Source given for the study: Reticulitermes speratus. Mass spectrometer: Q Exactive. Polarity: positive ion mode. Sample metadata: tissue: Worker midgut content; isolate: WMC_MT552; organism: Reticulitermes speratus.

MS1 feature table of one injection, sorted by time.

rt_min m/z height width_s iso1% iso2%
33.57 810.530 8.6e4 50 47 -
33.57 724.573 8.3e4 13 34 -
33.57 618.583 4.3e4 8 - -
33.57 427.393 3.7e4 8 - -
33.57 337.196 2.5e4 26 - -
33.57 319.055 2.2e4 28 - -
33.61 304.230 5.5e4 86 - -
33.61 776.461 5.4e4 13 - -
33.61 868.591 4.8e4 11 - -
33.61 575.408 4.5e4 7 - -
33.61 333.974 2.8e4 78 - -
33.61 251.037 2.6e4 68 - -
33.65 555.354 3.0e4 27 - -
33.65 838.432 2.9e4 11 - -
33.65 222.170 2.3e4 21 - -
33.69 592.471 1.2e5 13 47 -
33.69 360.990 1.0e5 11 - -
33.69 513.843 8.0e4 9 - -
33.69 571.905 5.5e4 15 - -
33.69 760.487 5.2e4 13 - -
33.69 764.461 2.5e4 13 - -
33.73 576.497 1.1e5 13 39 -
33.73 536.504 8.8e4 11 29 -
33.73 726.505 7.6e4 15 53 -
33.73 813.545 6.9e4 32 - -
33.73 828.509 4.7e4 25 - -
33.73 894.608 4.3e4 20 - -
33.73 580.494 3.7e4 30 - -
33.73 254.881 2.7e4 21 - -
33.73 361.126 2.2e4 15 - -
33.76 804.494 1.3e5 10 42 18
33.76 719.606 4.2e4 35 - -
33.76 851.500 3.0e4 15 - -
33.76 355.284 2.4e4 53 - -
33.79 505.381 6.3e4 8 - -
33.79 361.913 2.3e4 59 - -
33.83 794.561 1.2e5 18 45 -
33.83 770.565 3.4e4 30 - -
33.83 832.510 3.0e4 18 - -
33.83 850.493 2.9e4 10 - -
33.83 895.611 2.6e4 15 - -
33.83 258.899 2.4e4 20 - -
33.86 422.290 2.3e4 64 - -
33.90 718.575 1.1e5 11 46 -
33.90 727.538 3.7e4 14 - -
33.90 517.426 3.6e4 64 - -
33.90 255.159 2.4e4 15 - -
33.94 756.554 8.2e4 16 72 -
33.94 886.436 6.1e4 7 - -
33.94 601.423 4.9e4 30 - -
33.94 830.515 4.2e4 11 - -
33.94 551.408 4.1e4 12 - -
33.94 697.227 4.0e4 16 - -
33.94 881.423 3.7e4 13 74 -
33.94 295.149 3.1e4 66 - -
33.94 585.295 2.3e4 17 - -
33.94 345.131 2.2e4 91 - -
33.98 818.451 1.2e5 15 54 20
33.98 1484.070 1.2e5 9 76 -
33.98 923.496 7.9e4 13 36 -
33.98 870.466 7.1e4 15 - -
33.98 854.491 6.4e4 13 - -
33.98 515.179 6.1e4 13 - -
33.98 856.510 4.9e4 13 - -
33.98 939.468 4.7e4 13 70 -
33.98 932.434 4.6e4 13 - -
33.98 863.448 4.6e4 13 - -
33.98 656.547 3.9e4 36 - -
33.98 916.570 3.6e4 61 - -
33.98 237.164 3.3e4 34 - -
33.98 251.128 2.9e4 117 - -
33.98 411.251 2.3e4 19 - -
33.98 245.175 2.2e4 81 - -
33.98 369.125 2.2e4 53 - -
33.98 255.232 2.1e4 59 - -
34.02 558.486 9.8e4 10 51 -
34.02 769.559 7.6e4 17 - -
34.02 901.515 7.1e4 10 - -
34.02 390.746 5.2e4 9 - -
34.02 916.462 4.8e4 11 - -
34.02 816.463 4.8e4 13 - -
34.02 550.629 4.3e4 13 47 -
34.02 900.445 3.9e4 9 - -
34.02 568.494 3.8e4 10 - -
34.02 832.499 2.9e4 13 - -
34.02 307.256 2.4e4 46 - -
34.02 378.978 2.2e4 67 - -
34.05 906.607 1.1e5 13 57 -
34.05 736.577 7.2e4 13 - -
34.05 796.586 4.4e4 16 63 -
34.05 533.843 3.2e4 17 - -
34.05 385.220 2.6e4 63 - -
34.05 373.963 2.6e4 49 - -
34.08 872.543 3.3e4 14 - -
34.08 571.280 2.5e4 25 - -
34.11 484.451 1.3e5 12 29 -
34.11 711.542 4.5e4 49 - -
34.11 726.505 4.2e4 10 72 -
34.11 438.379 3.8e4 146 - -
34.11 258.899 2.7e4 50 - -
34.11 766.580 2.5e4 12 - -
34.11 336.843 2.2e4 29 - -
34.15 532.509 8.5e4 10 49 -
34.15 327.904 3.0e4 51 - -
34.18 726.543 3.0e4 12 - -
34.21 576.463 3.7e4 12 - -
34.21 372.883 2.3e4 27 - -
34.25 609.507 8.9e4 12 31 -
34.25 748.571 6.7e4 19 - -
34.25 732.554 6.6e4 14 - -
34.25 625.481 5.9e4 12 - -
34.25 726.588 4.9e4 23 - -
34.25 709.504 4.8e4 26 62 -
34.25 694.563 4.5e4 42 - -
34.25 833.242 4.1e4 46 - -
34.25 436.342 3.9e4 119 - -
34.25 304.263 3.0e4 47 - -
34.25 230.124 2.8e4 93 - -
34.28 551.408 1.2e5 12 25 -
34.28 693.531 9.3e4 31 44 -
34.28 530.478 6.4e4 15 36 -
34.28 535.434 6.0e4 15 - -
34.28 604.552 4.0e4 10 39 -
34.32 909.524 4.3e4 11 - -
34.32 285.969 3.9e4 48 - -
34.32 776.544 3.7e4 24 - -
34.32 392.994 2.8e4 82 - -
34.32 323.931 2.2e4 27 - -
34.36 684.541 7.6e4 13 - -
34.36 705.471 5.7e4 13 32 -
34.36 761.220 4.4e4 13 - -
34.36 423.777 4.0e4 104 - -
34.36 589.556 3.9e4 13 - -
34.36 740.465 2.9e4 61 - -
34.36 472.436 2.6e4 46 - -
34.36 269.175 2.6e4 34 - -
34.36 409.203 2.3e4 33 - -
34.36 345.939 2.1e4 26 - -
34.39 766.539 7.8e4 10 - -
34.39 772.527 5.8e4 17 - -
34.39 441.888 2.7e4 29 - -
34.39 354.115 2.7e4 42 - -
34.39 357.927 2.6e4 70 - -
34.39 222.112 2.4e4 55 - -
34.39 274.975 2.2e4 31 - -
34.43 756.552 6.7e4 19 - -
34.43 576.475 5.7e4 10 - -
34.43 709.581 3.3e4 21 - -
34.43 749.574 2.9e4 17 - -
34.43 609.389 2.9e4 19 - -
34.43 228.979 2.8e4 57 - -
34.43 305.215 2.3e4 19 - -
34.43 790.476 2.3e4 10 - -
34.46 752.521 8.2e4 14 46 -
34.46 414.173 6.3e4 268 - -
34.46 768.494 4.9e4 17 53 -
34.46 366.866 3.2e4 78 - -
34.46 700.527 2.4e4 8 - -
34.46 251.164 2.3e4 70 - -
34.46 246.170 2.2e4 74 - -
34.49 744.593 7.1e4 17 54 -
34.49 550.519 6.3e4 13 - -
34.49 505.381 6.1e4 10 - -
34.49 768.590 2.9e4 21 - -
34.53 590.512 6.9e4 19 - -
34.53 606.487 5.9e4 17 57 -
34.53 602.479 4.1e4 10 - -
34.56 794.607 8.5e4 15 58 -
34.56 343.173 3.8e4 50 - -
34.60 692.523 1.3e5 11 - -
34.60 872.541 4.3e4 9 - -
34.60 520.333 3.6e4 74 - -
34.60 306.263 2.1e4 15 - -
34.64 865.581 1.2e5 13 - -
34.64 769.561 1.2e5 23 63 -
34.64 625.480 1.1e5 13 38 -
34.64 609.506 1.1e5 13 - -
34.64 719.571 8.7e4 15 - -
34.64 605.553 8.4e4 11 - -
34.64 604.552 6.1e4 17 - -
34.64 925.519 5.3e4 11 - -
34.64 894.652 4.6e4 9 - -
34.64 614.484 4.1e4 34 - -
34.64 539.164 3.0e4 80 - -
34.64 274.274 2.9e4 19 - -
34.64 449.360 2.8e4 49 - -
34.64 237.148 2.2e4 21 - -
34.67 779.559 1.3e5 8 - -
34.67 840.525 9.5e4 15 - -
34.67 859.512 9.1e4 13 - -
34.67 728.605 6.8e4 8 - -
34.67 928.500 6.7e4 13 76 49
34.67 856.500 6.4e4 10 - -
34.67 357.236 5.7e4 17 - -
34.67 759.583 5.6e4 10 - -
34.67 433.214 5.6e4 17 - -
34.67 339.131 5.5e4 34 - -
34.67 876.554 5.5e4 11 - -
34.67 902.519 5.2e4 15 - -
34.67 526.432 4.7e4 38 - -
